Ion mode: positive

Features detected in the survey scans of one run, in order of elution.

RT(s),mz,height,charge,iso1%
985,558.489,2.2e1,-,-
985,500.528,1.4e1,-,-
986,704.704,3.7e1,-,-
986,716.701,2.6e1,-,-
986,498.503,2.5e1,-,-
986,712.665,2.2e1,-,-
986,616.145,2.0e1,-,-
986,558.511,1.9e1,-,-
986,527.528,1.8e1,-,-
986,521.479,1.8e1,-,-
986,480.447,1.7e1,-,-
986,610.623,4.7e1,-,-
986,619.592,3.8e1,-,-
986,624.198,3.8e1,-,-
986,549.512,3.1e1,-,-
986,597.608,2.7e1,-,-
986,629.569,2.4e1,-,-
986,689.660,2.2e1,-,-
986,391.277,1.6e1,-,-
986,793.558,1.4e1,-,-
986,492.448,1.3e1,-,-
986,709.707,1.2e1,-,-
987,265.961,5.0e1,-,-
987,565.538,3.8e1,-,-
987,546.498,3.0e1,-,-
987,668.613,2.6e1,-,-
987,612.656,2.0e1,-,-
987,136.021,1.5e1,-,-
987,105.955,1.5e1,-,-
987,758.210,8.2e0,-,-
987,644.603,4.7e1,-,-
987,623.626,4.3e1,-,-
987,616.567,3.8e1,-,-
987,649.624,3.5e1,-,-
987,537.523,3.2e1,-,-
987,615.138,2.9e1,-,-
987,626.186,2.2e1,-,-
988,551.528,3.9e1,-,-
988,656.619,3.8e1,-,-
988,686.652,3.0e1,-,-
